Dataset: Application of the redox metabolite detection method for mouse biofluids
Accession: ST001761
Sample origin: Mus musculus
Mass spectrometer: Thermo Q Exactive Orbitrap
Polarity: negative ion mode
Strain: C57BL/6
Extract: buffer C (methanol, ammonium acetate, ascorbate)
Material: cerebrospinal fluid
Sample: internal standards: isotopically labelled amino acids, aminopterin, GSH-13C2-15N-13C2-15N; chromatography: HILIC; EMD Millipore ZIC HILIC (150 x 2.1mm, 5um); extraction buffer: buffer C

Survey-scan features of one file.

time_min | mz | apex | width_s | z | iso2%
4.27 | 149.046 | 2.6e4 | 21 | - | -
4.27 | 236.105 | 2.4e4 | 6 | - | -
4.27 | 281.099 | 2.3e4 | 14 | - | -
4.27 | 125.097 | 2.2e4 | 32 | - | -
4.27 | 244.966 | 2.1e4 | 11 | - | -
4.30 | 71.014 | 1.5e5 | 30 | - | -
4.30 | 96.977 | 1.2e5 | 20 | - | -
4.30 | 210.986 | 7.3e4 | 21 | - | -
4.30 | 220.147 | 3.7e4 | 5 | - | -
4.30 | 207.139 | 3.5e4 | 60 | - | -
4.30 | 529.211 | 2.9e4 | 6 | - | -
4.30 | 201.997 | 2.8e4 | 21 | - | -
4.30 | 224.028 | 2.2e4 | 8 | - | -
4.32 | 515.196 | 4.3e4 | 21 | 1 | -
4.32 | 501.180 | 3.8e4 | 15 | - | -
4.32 | 240.085 | 3.2e4 | 16 | - | -
4.32 | 194.082 | 3.0e4 | 69 | - | -
4.32 | 153.092 | 2.7e4 | 23 | - | -
4.32 | 213.143 | 2.5e4 | 29 | - | -
4.32 | 221.182 | 2.3e4 | 6 | - | -
4.35 | 219.107 | 9.1e4 | 26 | - | -
4.35 | 110.976 | 5.0e4 | 21 | - | -
4.35 | 86.025 | 2.7e4 | 47 | - | -
4.40 | 128.997 | 2.1e5 | 139 | - | -
4.40 | 132.929 | 3.2e4 | 26 | - | -
4.40 | 96.009 | 2.3e4 | 17 | - | -
4.42 | 394.965 | 8.0e4 | 3 | 1 | -
4.42 | 151.004 | 4.1e4 | 21 | - | -
4.42 | 141.019 | 2.5e4 | 29 | - | -
4.44 | 477.052 | 1.1e5 | 18 | 1 | -
4.45 | 227.020 | 5.6e4 | 21 | - | -
4.45 | 93.019 | 2.9e4 | 6 | - | -
4.45 | 87.020 | 2.9e4 | 23 | - | -
4.45 | 155.035 | 2.5e4 | 24 | - | -
4.45 | 249.171 | 2.2e4 | 26 | - | -
4.45 | 280.903 | 2.2e4 | 9 | - | -
4.45 | 156.943 | 2.2e4 | 33 | - | -
4.45 | 113.036 | 2.2e4 | 11 | - | -
4.47 | 157.051 | 2.2e4 | 15 | - | -
4.50 | 309.023 | 5.3e4 | 18 | - | -
4.50 | 141.067 | 4.6e4 | 24 | - | -
4.50 | 269.030 | 3.6e4 | 9 | - | -
4.50 | 199.134 | 2.9e4 | 48 | - | -
4.54 | 243.051 | 1.5e5 | 21 | - | -
4.54 | 350.037 | 5.8e4 | 22 | - | -
4.55 | 169.014 | 6.5e4 | 23 | - | -
4.55 | 139.051 | 4.0e4 | 32 | - | -
4.55 | 173.046 | 3.4e4 | 35 | - | -
4.55 | 479.068 | 3.3e4 | 17 | - | -
4.55 | 225.040 | 2.2e4 | 10 | - | -
4.55 | 216.015 | 2.2e4 | 21 | - | -
4.58 | 259.046 | 5.4e4 | 26 | - | -
4.58 | 347.074 | 3.5e4 | 18 | - | -
4.58 | 146.966 | 3.3e4 | 36 | - | -
4.58 | 93.019 | 3.1e4 | 9 | - | -
4.58 | 125.900 | 2.8e4 | 21 | - | -
4.58 | 244.054 | 2.3e4 | 14 | - | -
4.58 | 208.986 | 2.2e4 | 51 | - | -
4.60 | 264.161 | 9.6e4 | 535 | - | -
4.60 | 215.067 | 5.3e4 | 17 | - | -
4.60 | 201.041 | 5.2e4 | 26 | - | -
4.60 | 220.936 | 3.6e4 | 11 | - | -
4.60 | 166.023 | 2.9e4 | 24 | - | -
4.60 | 166.066 | 2.3e4 | 6 | - | -
4.60 | 105.056 | 2.3e4 | 38 | - | -
4.60 | 187.025 | 2.2e4 | 18 | - | -
4.63 | 171.030 | 4.4e4 | 32 | - | -
4.63 | 161.046 | 2.6e4 | 26 | - | -
4.63 | 211.134 | 2.6e4 | 29 | - | -
4.63 | 224.083 | 2.5e4 | 6 | - | -
4.63 | 133.066 | 2.4e4 | 30 | - | -
4.63 | 231.051 | 2.4e4 | 6 | - | -
4.65 | 169.062 | 3.2e4 | 29 | - | -
4.65 | 125.024 | 3.0e4 | 41 | - | -
4.65 | 230.067 | 2.9e4 | 5 | - | -
4.65 | 153.092 | 2.6e4 | 60 | - | -
4.65 | 133.051 | 2.5e4 | 32 | - | -
4.68 | 181.051 | 2.3e5 | 32 | - | -
4.68 | 115.004 | 1.4e5 | 23 | - | -
4.68 | 394.966 | 1.2e5 | 3 | - | -
4.68 | 130.051 | 4.1e4 | 39 | - | -
4.68 | 93.019 | 3.3e4 | 9 | - | -
4.68 | 275.013 | 3.2e4 | 5 | - | -
4.68 | 200.028 | 2.7e4 | 63 | - | -
4.68 | 112.040 | 2.7e4 | 14 | - | -
4.68 | 321.047 | 2.2e4 | 11 | - | -
4.70 | 347.043 | 3.0e4 | 13 | - | -
4.70 | 221.155 | 2.2e4 | 12 | - | -
4.73 | 219.051 | 4.0e4 | 33 | - | -
4.73 | 92.025 | 2.8e4 | 15 | - | -
4.75 | 166.018 | 7.6e4 | 29 | - | -
4.75 | 375.045 | 7.1e4 | 34 | - | -
4.75 | 182.989 | 3.1e4 | 24 | - | -
4.75 | 133.014 | 2.8e4 | 38 | - | -
4.75 | 283.256 | 2.7e4 | 14 | - | -
4.75 | 131.024 | 2.6e4 | 9 | - | -
4.75 | 173.118 | 2.2e4 | 26 | - | -
4.78 | 112.052 | 1.1e5 | 20 | - | -
4.78 | 201.114 | 2.4e4 | 17 | - | -
4.80 | 303.060 | 8.1e4 | 33 | - | -
4.80 | 294.047 | 2.2e4 | 23 | - | -
4.83 | 232.049 | 1.8e5 | 33 | 1 | -
4.83 | 224.080 | 7.5e4 | 23 | - | -
4.83 | 141.056 | 2.6e4 | 6 | - | -
4.83 | 163.051 | 2.5e4 | 36 | - | -
4.85 | 250.060 | 1.2e5 | 27 | - | -
4.85 | 394.966 | 6.7e4 | 5 | - | -
4.85 | 211.073 | 6.2e4 | 41 | - | -
4.85 | 363.082 | 3.2e4 | 27 | - | -
4.85 | 273.050 | 2.8e4 | 8 | - | -
4.85 | 498.062 | 2.3e4 | 11 | - | -
4.85 | 199.013 | 2.3e4 | 14 | - | -
4.85 | 849.163 | 2.3e4 | 17 | - | -
4.85 | 282.082 | 2.2e4 | 21 | - | -
4.88 | 115.004 | 1.8e5 | 17 | - | -
4.88 | 306.058 | 1.4e5 | 20 | 1 | -
4.88 | 225.052 | 1.1e5 | 36 | - | -
4.88 | 435.066 | 5.2e4 | 35 | 1 | -
4.88 | 257.240 | 3.8e4 | 5 | - | -
4.88 | 149.097 | 2.9e4 | 133 | - | -
4.88 | 142.051 | 2.5e4 | 47 | - | -
4.88 | 279.039 | 2.5e4 | 19 | - | -
4.88 | 182.054 | 2.5e4 | 17 | - | -
4.88 | 435.090 | 2.4e4 | 21 | - | -
4.88 | 213.016 | 2.4e4 | 29 | - | -
4.88 | 172.025 | 2.3e4 | 20 | - | -
4.88 | 212.075 | 2.3e4 | 47 | - | -
4.90 | 429.079 | 5.3e4 | 28 | 1 | -
4.90 | 164.072 | 2.4e5 | 21 | - | -
4.90 | 341.100 | 9.6e4 | 42 | - | -
4.90 | 323.089 | 6.4e4 | 32 | - | -
4.90 | 305.037 | 3.3e4 | 15 | - | -
4.90 | 112.023 | 3.0e4 | 20 | - | -
4.90 | 100.004 | 2.5e4 | 27 | - | -
4.90 | 413.056 | 2.3e4 | 9 | - | -
4.93 | 103.040 | 2.0e5 | 81 | - | -
4.93 | 243.062 | 1.5e5 | 20 | - | -
4.93 | 279.099 | 8.9e4 | 30 | - | -
4.93 | 173.096 | 7.1e4 | 21 | - | -
4.93 | 72.993 | 3.4e4 | 44 | - | -
4.93 | 222.065 | 3.2e4 | 12 | - | -
4.93 | 443.076 | 2.6e4 | 14 | - | -
4.95 | 231.041 | 4.3e4 | 32 | - | -
4.95 | 339.084 | 2.1e5 | 37 | 1 | -
4.95 | 233.057 | 1.6e5 | 34 | - | -
4.95 | 281.078 | 1.4e5 | 37 | - | -
4.95 | 265.044 | 8.6e4 | 21 | - | -
4.95 | 372.971 | 6.1e4 | 33 | - | -
4.95 | 411.069 | 3.3e4 | 8 | - | -
4.95 | 253.083 | 3.0e4 | 26 | - | -
4.95 | 241.083 | 3.0e4 | 31 | - | -
4.95 | 204.054 | 2.6e4 | 14 | - | -
4.95 | 227.129 | 2.3e4 | 6 | - | -
4.95 | 111.045 | 2.3e4 | 29 | - | -
4.98 | 327.047 | 3.6e4 | 30 | - | -
4.98 | 165.075 | 3.2e4 | 20 | - | -
4.98 | 295.094 | 2.3e4 | 9 | - | -
4.98 | 173.046 | 2.2e4 | 9 | - | -
5.00 | 199.073 | 1.8e5 | 63 | - | -
5.00 | 96.978 | 1.2e5 | 38 | - | -
5.00 | 156.076 | 3.4e4 | 20 | - | -
5.03 | 100.040 | 1.1e5 | 26 | - | -
5.03 | 245.078 | 5.4e4 | 21 | - | -
5.03 | 216.015 | 2.4e4 | 20 | - | -
5.03 | 413.055 | 2.4e4 | 6 | - | -
5.03 | 180.990 | 2.2e4 | 32 | - | -
5.05 | 419.009 | 3.6e4 | 37 | - | -
5.05 | 153.031 | 2.6e4 | 62 | - | -
5.05 | 367.016 | 2.5e4 | 17 | - | -
5.05 | 133.066 | 2.3e4 | 15 | - | -
5.08 | 172.958 | 1.5e5 | 201 | - | -
5.08 | 93.035 | 1.3e5 | 326 | - | -
5.08 | 89.021 | 6.6e4 | 8 | - | -
5.08 | 114.020 | 6.0e4 | 100 | - | -
5.08 | 350.110 | 4.7e4 | 9 | - | -
5.08 | 182.046 | 4.1e4 | 23 | - | -
5.08 | 112.040 | 3.1e4 | 18 | - | -
5.08 | 207.139 | 2.9e4 | 57 | - | -
5.08 | 159.066 | 2.4e4 | 51 | - | -
5.08 | 92.025 | 2.3e4 | 21 | - | -
5.08 | 94.984 | 2.3e4 | 6 | - | -
5.10 | 397.027 | 4.3e4 | 32 | - | -
5.10 | 298.914 | 4.2e4 | 14 | - | -
5.10 | 390.049 | 3.2e4 | 5 | - | -
5.10 | 276.932 | 2.6e4 | 7 | - | -
5.10 | 112.999 | 2.3e4 | 9 | - | -
5.13 | 95.980 | 1.9e5 | 155 | - | -
5.13 | 146.046 | 1.6e5 | 65 | - | -
5.13 | 89.021 | 9.0e4 | 6 | - | -
5.13 | 229.083 | 6.2e4 | 24 | - | -
5.13 | 237.052 | 2.8e4 | 12 | - | -
5.13 | 107.050 | 2.8e4 | 38 | - | -
5.13 | 169.062 | 2.7e4 | 18 | - | -
5.13 | 94.993 | 2.6e4 | 9 | - | -
5.13 | 170.082 | 2.6e4 | 23 | - | -
5.13 | 96.009 | 2.5e4 | 56 | - | -
5.13 | 144.976 | 2.2e4 | 18 | - | -
5.13 | 141.056 | 2.2e4 | 6 | - | -
5.13 | 244.906 | 2.2e4 | 8 | - | -
5.15 | 98.025 | 9.6e4 | 78 | - | -
